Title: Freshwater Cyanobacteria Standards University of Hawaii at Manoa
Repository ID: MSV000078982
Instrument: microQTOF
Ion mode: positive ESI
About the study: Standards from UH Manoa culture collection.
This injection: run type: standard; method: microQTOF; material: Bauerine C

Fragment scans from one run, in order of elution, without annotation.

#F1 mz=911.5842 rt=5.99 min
Peak m/z,int
170.102,30
184.119,30
222.137,26
278.195,758
279.200,115
305.211,44
330.189,31
472.262,33
607.382,999
608.387,655
609.385,127
610.387,34
635.400,51
911.578,316

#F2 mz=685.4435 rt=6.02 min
Peak m/z,int
313.267,17
343.028,14
427.282,14
520.445,14
591.596,16
601.459,16
608.570,13
652.501,13
666.481,23
672.154,16
682.539,19
682.796,19
683.512,53
685.445,999

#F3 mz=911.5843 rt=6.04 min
Peak m/z,int
180.085,28
182.101,34
222.127,35
236.149,34
278.196,559
279.195,93
330.207,30
471.248,77
472.271,33
607.384,999
608.388,394
609.397,87
634.387,31
911.587,293

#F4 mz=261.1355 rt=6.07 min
Peak m/z,int
205.189,185
261.135,999

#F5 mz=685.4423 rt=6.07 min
Peak m/z,int
275.711,26
390.340,17
426.334,15
553.280,14
553.375,16
601.467,16
660.865,21
667.453,15
668.458,13
682.438,21
682.573,17
683.442,44
683.813,17
685.444,999

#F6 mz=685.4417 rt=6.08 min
Peak m/z,int
300.250,17
506.535,12
511.295,11
529.236,11
550.609,13
608.381,11
624.429,13
645.988,12
646.426,12
665.445,13
682.546,14
682.990,15
683.473,64
685.444,999

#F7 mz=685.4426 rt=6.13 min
Peak m/z,int
183.100,18
369.260,22
411.190,17
428.086,10
457.184,14
562.368,15
576.300,11
586.691,20
604.488,14
632.210,20
678.383,21
682.501,13
683.472,73
685.441,999

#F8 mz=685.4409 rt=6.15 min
Peak m/z,int
217.109,11
278.214,9
305.207,9
383.119,9
584.593,13
601.451,9
607.297,9
647.370,64
648.374,29
681.541,10
682.535,11
683.094,10
683.464,43
685.442,999

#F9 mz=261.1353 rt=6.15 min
Peak m/z,int
49.759,172
217.043,99
261.138,999

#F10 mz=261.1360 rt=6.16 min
Peak m/z,int
247.101,103
261.134,999

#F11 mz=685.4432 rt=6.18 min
Peak m/z,int
233.165,13
354.167,12
368.415,12
380.292,13
542.814,15
545.416,17
560.058,10
579.334,12
596.911,12
613.454,10
648.375,11
683.470,12
683.650,11
685.442,999

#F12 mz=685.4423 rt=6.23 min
Peak m/z,int
238.165,14
310.306,13
497.267,18
555.361,13
580.009,12
605.405,11
608.397,10
647.378,12
680.925,10
681.414,11
681.533,11
682.560,17
683.493,14
685.439,999

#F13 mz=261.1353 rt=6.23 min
Peak m/z,int
260.875,46
261.009,46
261.136,999

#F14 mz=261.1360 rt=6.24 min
Peak m/z,int
232.125,179
245.129,119
249.119,55
261.137,999

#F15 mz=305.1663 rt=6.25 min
Peak m/z,int
206.099,50
212.243,72
217.099,55
218.087,98
230.099,69
232.111,57
233.126,88
246.130,155
247.136,65
259.148,74
262.153,55
266.194,65
288.173,62
305.163,999

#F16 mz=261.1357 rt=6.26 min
Peak m/z,int
246.120,112
259.148,140
261.136,999

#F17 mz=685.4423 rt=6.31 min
Peak m/z,int
265.269,14
285.243,15
312.297,13
386.909,12
421.164,12
461.228,16
485.370,15
625.321,11
627.618,13
639.040,13
656.426,20
682.528,23
683.414,19
685.441,999

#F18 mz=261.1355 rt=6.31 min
Peak m/z,int
259.220,119
261.137,999

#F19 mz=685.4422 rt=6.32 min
Peak m/z,int
282.323,17
293.998,25
323.847,30
361.244,11
402.242,12
520.285,12
533.233,13
551.297,14
553.350,17
605.429,21
682.697,14
683.123,19
683.531,38
685.442,999

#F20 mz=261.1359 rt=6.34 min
Peak m/z,int
259.929,60
261.138,999

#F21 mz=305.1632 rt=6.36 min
Peak m/z,int
145.113,46
212.246,102
213.247,42
218.162,64
221.115,62
231.106,71
232.115,71
237.133,46
238.146,53
247.136,42
249.149,51
258.129,69
289.143,64
305.165,999

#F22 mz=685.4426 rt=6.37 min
Peak m/z,int
95.947,8
270.025,11
349.254,10
362.117,10
394.317,8
497.281,12
610.379,9
646.183,10
647.398,8
669.760,14
670.420,9
672.138,8
683.581,10
685.441,999

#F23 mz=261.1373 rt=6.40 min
Peak m/z,int
188.102,130
230.109,114
244.094,141
246.140,136
261.134,999

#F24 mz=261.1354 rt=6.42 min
Peak m/z,int
150.139,107
218.087,99
261.135,999

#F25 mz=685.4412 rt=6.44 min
Peak m/z,int
150.131,17
245.131,17
313.210,15
408.299,17
511.324,14
549.499,19
583.130,19
601.451,14
644.579,21
648.242,24
654.245,20
681.548,17
683.446,31
685.443,999

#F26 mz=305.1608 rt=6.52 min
Peak m/z,int
169.079,46
170.100,32
209.104,32
212.247,110
248.968,20
261.143,21
262.122,11
276.166,27
290.162,28
303.284,35
305.161,999

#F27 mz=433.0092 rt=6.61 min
Peak m/z,int
186.999,114
268.999,999
270.001,97
270.989,28
430.900,32

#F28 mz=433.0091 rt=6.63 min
Peak m/z,int
184.977,76
187.007,81
215.047,65
266.891,49
269.003,999
269.330,51
270.008,108
280.217,32
306.065,46
313.267,62
349.182,43
396.319,30
415.219,38
430.305,81

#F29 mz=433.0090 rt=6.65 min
Peak m/z,int
186.019,45
268.830,36
269.003,999
269.878,40
270.014,99
271.017,112
274.020,50
278.203,117
348.897,149
349.194,225
350.184,103
393.292,40
397.361,95
431.098,77

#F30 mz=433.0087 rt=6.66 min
Peak m/z,int
244.124,72
248.154,104
266.902,64
266.985,72
269.002,999
270.011,64
271.000,100
311.295,75
342.969,72
345.192,100
349.170,86
351.198,64
374.867,100
431.072,79

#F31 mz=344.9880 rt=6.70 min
Peak m/z,int
187.893,116
231.028,77
236.849,149
259.919,99
260.958,99
262.984,999
263.994,210
269.093,55
277.757,44
290.956,121
304.895,144
313.109,88
325.938,144
331.137,99

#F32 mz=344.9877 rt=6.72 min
Peak m/z,int
200.911,118
219.936,106
224.850,165
250.974,183
252.917,142
254.846,242
261.143,165
262.986,999
278.970,177
288.883,124
296.967,219
322.907,130
326.952,160
336.776,142

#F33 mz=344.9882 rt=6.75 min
Peak m/z,int
187.919,138
201.888,214
218.954,214
224.869,165
229.906,145
244.842,165
258.871,193
262.989,999
281.007,152
290.163,165
300.891,172
320.883,214
324.329,158
327.171,186

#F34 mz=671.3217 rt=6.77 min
Peak m/z,int
278.195,755
340.116,999
341.121,215
342.113,394
358.126,227
367.126,718
368.129,184
369.122,372
370.122,208
394.127,179
617.308,224
644.307,245
645.310,208
646.319,182

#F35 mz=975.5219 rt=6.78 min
Peak m/z,int
278.196,341
340.118,482
342.114,160
367.127,463
368.127,131
369.126,292
394.136,117
644.310,367
645.314,125
646.310,108
671.321,999
672.329,394
673.321,512
674.322,145

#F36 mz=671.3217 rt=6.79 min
Peak m/z,int
194.099,112
278.194,576
279.196,200
340.115,999
341.116,105
342.112,232
367.126,636
368.130,185
369.126,250
385.135,157
394.135,193
617.304,133
644.308,208
646.312,122

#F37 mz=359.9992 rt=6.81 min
Peak m/z,int
230.932,317
232.883,865
234.901,329
240.908,329
250.913,329
251.894,414
256.957,317
257.867,451
258.953,353
274.886,305
292.993,999
312.951,585
321.191,329
358.270,353

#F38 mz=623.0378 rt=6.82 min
Peak m/z,int
245.941,109
290.934,123
331.957,184
351.966,146
393.973,350
413.977,308
415.975,195
455.990,141
475.996,250
477.996,355
540.009,863
541.013,131
558.016,389
623.037,999

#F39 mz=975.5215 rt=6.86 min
Peak m/z,int
278.195,314
340.115,367
342.110,111
367.125,469
368.134,104
369.126,212
617.296,100
644.309,314
645.313,154
646.312,155
671.322,999
672.324,384
673.321,404
674.327,135

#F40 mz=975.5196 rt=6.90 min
Peak m/z,int
278.194,357
279.194,114
340.119,431
341.116,161
367.129,466
368.120,108
369.122,250
385.137,132
394.139,135
644.311,258
671.322,999
672.326,305
673.321,403
674.323,122

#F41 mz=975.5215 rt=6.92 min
Peak m/z,int
278.194,473
279.198,216
340.119,464
342.119,198
367.127,605
369.124,253
385.138,182
644.309,324
645.319,148
646.315,183
671.323,999
672.325,500
673.327,359
674.314,194

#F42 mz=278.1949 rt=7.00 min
Peak m/z,int
169.096,220
180.925,155
181.088,214
182.110,155
193.092,166
208.121,232
210.954,345
224.153,190
229.790,161
235.139,125
236.957,137
257.898,143
262.133,172
278.193,999
